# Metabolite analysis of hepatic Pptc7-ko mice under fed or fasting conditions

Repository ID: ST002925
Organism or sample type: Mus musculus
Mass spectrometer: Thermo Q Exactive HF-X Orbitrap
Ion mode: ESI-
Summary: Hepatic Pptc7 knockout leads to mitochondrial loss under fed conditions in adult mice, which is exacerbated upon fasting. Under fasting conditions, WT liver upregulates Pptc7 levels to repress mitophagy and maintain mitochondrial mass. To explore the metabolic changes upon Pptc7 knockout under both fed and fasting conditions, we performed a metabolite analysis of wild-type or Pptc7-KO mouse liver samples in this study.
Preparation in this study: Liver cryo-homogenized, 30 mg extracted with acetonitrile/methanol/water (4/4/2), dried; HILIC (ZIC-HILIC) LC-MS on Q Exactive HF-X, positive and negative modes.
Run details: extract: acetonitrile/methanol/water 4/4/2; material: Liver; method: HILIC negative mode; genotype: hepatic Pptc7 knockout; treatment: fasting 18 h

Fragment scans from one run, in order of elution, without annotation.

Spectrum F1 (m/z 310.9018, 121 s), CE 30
mzs = [274.881,292.891]
intensities = [100.0,57.8]

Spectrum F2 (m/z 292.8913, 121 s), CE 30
mzs = [232.924,274.881,292.891]
intensities = [18.0,100.0,24.3]

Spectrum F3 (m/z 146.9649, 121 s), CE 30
mzs = [61.987]
intensities = [100.0]

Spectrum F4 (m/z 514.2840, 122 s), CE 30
mzs = [514.284]
intensities = [100.0]

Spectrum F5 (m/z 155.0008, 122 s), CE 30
mzs = [59.013,136.936]
intensities = [100.0,3.8]

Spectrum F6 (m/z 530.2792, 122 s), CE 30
mzs = [122.975,226.917,226.939,268.796,306.313,363.829,412.825,413.825,450.055,455.877,530.279]
intensities = [1.9,0.9,0.9,0.6,0.7,0.9,0.8,1.5,0.7,0.8,100.0]

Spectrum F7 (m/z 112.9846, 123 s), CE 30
mzs = [68.995,112.984]
intensities = [100.0,8.5]

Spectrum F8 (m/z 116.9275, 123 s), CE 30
mzs = [71.049,99.925,116.928]
intensities = [75.9,10.6,100.0]

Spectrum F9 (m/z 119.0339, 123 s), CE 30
mzs = [57.078,59.013,61.987,62.941,71.049,73.053,79.956,89.964,101.923]
intensities = [5.3,8.5,7.9,4.9,19.8,9.3,100.0,5.8,17.4]

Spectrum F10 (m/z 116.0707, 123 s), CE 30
mzs = [71.049,89.013,99.925]
intensities = [100.0,12.8,25.0]

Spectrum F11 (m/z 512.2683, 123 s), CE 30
mzs = [227.023,232.924,412.824,434.806,512.268]
intensities = [0.6,0.6,1.3,2.5,100.0]

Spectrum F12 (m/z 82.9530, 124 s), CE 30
mzs = [66.958,82.953]
intensities = [3.7,100.0]

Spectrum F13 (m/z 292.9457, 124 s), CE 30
mzs = [232.924,274.881]
intensities = [16.4,100.0]

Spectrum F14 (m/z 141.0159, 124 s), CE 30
mzs = [51.716,54.410,55.461,58.276,59.013,62.673,68.932,71.547,74.132,87.214,97.771,106.749,141.020]
intensities = [3.4,3.7,3.8,3.3,100.0,3.7,3.9,3.2,3.9,3.4,4.1,4.0,33.4]

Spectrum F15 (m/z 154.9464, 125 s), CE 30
mzs = [59.013,136.936,154.946]
intensities = [100.0,3.0,35.7]

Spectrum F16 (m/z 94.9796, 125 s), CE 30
mzs = [76.969,79.956,94.980]
intensities = [100.0,16.1,89.0]

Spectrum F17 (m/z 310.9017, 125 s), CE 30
mzs = [274.881,292.891]
intensities = [100.0,58.4]

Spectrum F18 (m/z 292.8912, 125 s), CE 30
mzs = [232.924,274.881,292.891]
intensities = [16.4,100.0,24.6]

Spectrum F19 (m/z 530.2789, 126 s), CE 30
mzs = [57.060,61.963,122.975,124.006,226.929,361.787,398.025,402.405,413.825,414.826,530.279]
intensities = [0.6,0.5,1.2,0.6,1.5,0.6,0.7,0.6,1.4,0.7,100.0]

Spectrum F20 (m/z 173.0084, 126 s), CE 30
mzs = [154.947]
intensities = [100.0]

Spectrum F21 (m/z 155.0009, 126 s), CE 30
mzs = [59.013]
intensities = [100.0]

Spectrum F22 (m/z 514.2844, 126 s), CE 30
mzs = [514.284]
intensities = [100.0]

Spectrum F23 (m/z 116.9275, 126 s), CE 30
mzs = [71.049,99.925,116.928]
intensities = [73.1,10.3,100.0]

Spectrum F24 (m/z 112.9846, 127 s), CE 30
mzs = [68.995,112.984]
intensities = [100.0,7.2]

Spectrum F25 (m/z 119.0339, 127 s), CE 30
mzs = [61.987,71.049,73.053,75.008,79.956,93.909,101.923]
intensities = [11.3,20.6,5.8,5.3,100.0,4.9,22.1]

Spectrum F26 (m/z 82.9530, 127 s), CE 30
mzs = [66.958,82.953]
intensities = [3.8,100.0]

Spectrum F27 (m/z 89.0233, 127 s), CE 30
mzs = [60.992,62.003,71.013,79.111,87.008,87.069,89.023]
intensities = [1.0,0.7,2.1,0.6,1.2,0.7,100.0]

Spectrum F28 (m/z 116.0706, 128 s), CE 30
mzs = [71.049,89.014,99.925]
intensities = [100.0,11.5,31.6]

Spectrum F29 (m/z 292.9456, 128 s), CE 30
mzs = [232.924,274.881]
intensities = [16.3,100.0]

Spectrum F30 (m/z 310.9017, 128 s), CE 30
mzs = [274.881,292.891]
intensities = [100.0,56.0]

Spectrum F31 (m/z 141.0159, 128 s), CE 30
mzs = [51.965,53.966,59.013,65.030,122.975,141.020]
intensities = [3.0,3.3,100.0,3.1,5.1,44.7]

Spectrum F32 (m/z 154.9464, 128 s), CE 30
mzs = [59.013,154.947]
intensities = [100.0,39.0]

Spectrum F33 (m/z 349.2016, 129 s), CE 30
mzs = [117.055,255.233,273.195,274.881,292.891,332.844]
intensities = [4.3,100.0,30.7,5.7,5.5,3.9]

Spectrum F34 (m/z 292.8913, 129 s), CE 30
mzs = [232.924,274.881,292.891]
intensities = [15.1,100.0,24.6]

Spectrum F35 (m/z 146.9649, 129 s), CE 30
mzs = [61.987]
intensities = [100.0]

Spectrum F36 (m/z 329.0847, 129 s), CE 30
mzs = [61.987]
intensities = [100.0]

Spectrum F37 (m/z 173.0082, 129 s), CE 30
mzs = [154.946]
intensities = [100.0]

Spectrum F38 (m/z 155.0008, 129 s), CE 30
mzs = [59.013,136.936]
intensities = [100.0,3.1]

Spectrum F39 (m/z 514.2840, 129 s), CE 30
mzs = [514.284]
intensities = [100.0]

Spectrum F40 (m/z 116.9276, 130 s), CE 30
mzs = [71.049,99.925,116.928]
intensities = [57.6,9.7,100.0]

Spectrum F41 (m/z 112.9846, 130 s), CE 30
mzs = [68.995,112.984]
intensities = [100.0,7.7]

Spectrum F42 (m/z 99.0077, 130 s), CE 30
mzs = [54.082,55.018,71.013,99.008]
intensities = [1.4,36.4,32.9,100.0]

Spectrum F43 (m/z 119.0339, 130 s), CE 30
mzs = [59.013,61.987,71.049,73.053,79.956,89.964,91.029,101.923,101.929,105.879,107.886]
intensities = [4.9,12.8,23.6,9.6,100.0,5.6,4.7,31.9,6.2,4.2,4.7]

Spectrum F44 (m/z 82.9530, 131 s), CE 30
mzs = [66.958,82.953]
intensities = [3.5,100.0]

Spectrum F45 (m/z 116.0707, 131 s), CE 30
mzs = [71.049,89.013,99.925,116.071]
intensities = [100.0,16.7,50.0,3.1]

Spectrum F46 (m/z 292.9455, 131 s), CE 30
mzs = [232.924,274.881]
intensities = [16.9,100.0]

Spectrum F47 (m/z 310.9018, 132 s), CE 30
mzs = [274.881,292.891]
intensities = [100.0,58.1]

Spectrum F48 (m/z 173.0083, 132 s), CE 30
mzs = [154.946]
intensities = [100.0]

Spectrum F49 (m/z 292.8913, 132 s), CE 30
mzs = [232.924,274.881,292.891]
intensities = [17.6,100.0,24.2]

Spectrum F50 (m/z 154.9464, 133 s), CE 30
mzs = [59.013,136.936,154.946]
intensities = [100.0,4.1,59.1]

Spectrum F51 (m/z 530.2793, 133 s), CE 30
mzs = [89.910,101.958,104.094,122.974,124.006,144.149,226.921,226.933,237.847,393.851,413.825,466.192,512.785,530.280]
intensities = [0.7,0.7,0.7,1.0,0.7,0.7,0.9,1.0,0.6,1.4,2.0,0.6,1.8,100.0]

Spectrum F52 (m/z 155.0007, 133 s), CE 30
mzs = [59.013,136.936]
intensities = [100.0,5.8]

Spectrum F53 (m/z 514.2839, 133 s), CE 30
mzs = [513.783,514.284]
intensities = [0.5,100.0]

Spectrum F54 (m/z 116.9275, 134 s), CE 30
mzs = [71.049,99.925,116.927]
intensities = [34.0,10.4,100.0]

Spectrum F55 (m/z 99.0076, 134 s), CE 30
mzs = [55.018,71.013,99.008]
intensities = [51.0,28.8,100.0]

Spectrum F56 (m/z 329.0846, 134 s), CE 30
mzs = [61.987]
intensities = [100.0]

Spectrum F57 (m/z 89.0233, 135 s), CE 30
mzs = [71.013,87.008,89.023]
intensities = [2.4,2.0,100.0]

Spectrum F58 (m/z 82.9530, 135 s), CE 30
mzs = [66.958,82.953]
intensities = [3.8,100.0]

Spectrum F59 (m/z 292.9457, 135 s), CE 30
mzs = [232.924,274.881]
intensities = [15.4,100.0]

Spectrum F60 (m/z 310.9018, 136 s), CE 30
mzs = [274.881,292.891]
intensities = [100.0,59.2]

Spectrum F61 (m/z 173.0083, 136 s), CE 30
mzs = [154.946]
intensities = [100.0]

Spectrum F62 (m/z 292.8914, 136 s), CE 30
mzs = [232.924,274.881,292.891]
intensities = [16.2,100.0,24.0]

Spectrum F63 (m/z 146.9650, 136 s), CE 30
mzs = [57.975,61.987]
intensities = [6.6,100.0]

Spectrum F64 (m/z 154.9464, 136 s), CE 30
mzs = [59.013,136.936,154.947]
intensities = [100.0,6.1,82.5]

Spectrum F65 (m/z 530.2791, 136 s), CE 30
mzs = [89.980,150.057,226.929,263.130,300.062,336.380,393.852,394.944,413.824,414.824,451.780,472.914,512.785,530.280]
intensities = [1.1,1.1,1.9,1.0,1.6,1.4,1.6,1.2,3.4,1.2,1.3,1.1,2.5,100.0]

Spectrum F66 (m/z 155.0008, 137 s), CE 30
mzs = [59.013,136.936]
intensities = [100.0,6.6]

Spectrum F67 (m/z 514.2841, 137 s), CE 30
mzs = [514.284]
intensities = [100.0]

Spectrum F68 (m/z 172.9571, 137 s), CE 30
mzs = [154.946,172.957]
intensities = [100.0,13.4]

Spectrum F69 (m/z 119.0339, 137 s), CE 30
mzs = [59.013,79.956,96.005,101.923]
intensities = [12.6,100.0,7.5,14.7]

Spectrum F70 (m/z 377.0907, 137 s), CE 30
mzs = [61.987,96.959,124.006,243.018,271.064,274.881,277.876,292.892,295.887,314.873,316.871,317.869,335.880,360.148]
intensities = [60.6,50.9,18.0,15.7,19.2,57.5,77.1,47.0,65.0,94.2,13.6,100.0,26.4,14.6]

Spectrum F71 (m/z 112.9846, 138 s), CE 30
mzs = [68.995,112.985]
intensities = [100.0,8.8]

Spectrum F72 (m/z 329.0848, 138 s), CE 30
mzs = [61.987]
intensities = [100.0]

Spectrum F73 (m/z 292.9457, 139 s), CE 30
mzs = [232.924,274.881]
intensities = [16.9,100.0]

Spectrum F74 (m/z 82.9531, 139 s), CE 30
mzs = [66.958,82.953]
intensities = [3.9,100.0]

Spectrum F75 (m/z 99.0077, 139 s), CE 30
mzs = [55.018,71.013,99.008]
intensities = [40.1,49.6,100.0]

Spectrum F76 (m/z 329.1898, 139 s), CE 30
mzs = [61.987,329.191]
intensities = [100.0,3.5]

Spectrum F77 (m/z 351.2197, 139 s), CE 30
mzs = [255.233,273.195,274.881,332.845,351.218]
intensities = [81.2,22.1,2.7,5.5,100.0]

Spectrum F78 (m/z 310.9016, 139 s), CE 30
mzs = [274.881,292.891]
intensities = [100.0,57.7]

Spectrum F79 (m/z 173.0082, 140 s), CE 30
mzs = [154.946]
intensities = [100.0]

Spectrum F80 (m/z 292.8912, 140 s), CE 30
mzs = [232.924,274.881,292.891]
intensities = [17.0,100.0,23.3]

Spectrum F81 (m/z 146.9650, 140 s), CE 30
mzs = [57.975,61.987]
intensities = [10.1,100.0]

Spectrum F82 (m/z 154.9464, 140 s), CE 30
mzs = [59.013,136.936,154.947]
intensities = [100.0,6.7,87.1]

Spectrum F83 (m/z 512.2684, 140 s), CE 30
mzs = [412.824,434.806,512.268]
intensities = [1.1,1.7,100.0]

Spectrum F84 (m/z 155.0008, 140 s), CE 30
mzs = [59.013,136.936]
intensities = [100.0,7.0]

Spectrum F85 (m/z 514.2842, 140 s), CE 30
mzs = [514.284]
intensities = [100.0]

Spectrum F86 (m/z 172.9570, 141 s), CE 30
mzs = [154.947,172.957]
intensities = [100.0,12.9]

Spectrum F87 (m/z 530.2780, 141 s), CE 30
mzs = [85.065,122.975,233.209,286.039,412.824,413.825,505.088,520.926,530.279]
intensities = [1.8,3.1,2.0,2.2,2.9,5.6,2.0,2.2,100.0]

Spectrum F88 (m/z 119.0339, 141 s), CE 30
mzs = [59.013,67.035,79.956,111.847]
intensities = [14.1,7.2,100.0,7.8]

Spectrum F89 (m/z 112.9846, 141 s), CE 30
mzs = [68.995,112.984]
intensities = [100.0,5.7]

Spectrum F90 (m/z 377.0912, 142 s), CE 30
mzs = [61.987,96.959,124.006,243.017,271.064,274.881,277.876,282.252,292.891,295.887,314.873,316.870,317.869,335.882]
intensities = [60.4,29.9,12.0,11.2,16.0,48.0,63.4,11.6,41.3,49.8,78.9,20.3,100.0,12.4]

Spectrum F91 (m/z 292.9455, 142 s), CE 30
mzs = [232.924,274.881]
intensities = [17.8,100.0]
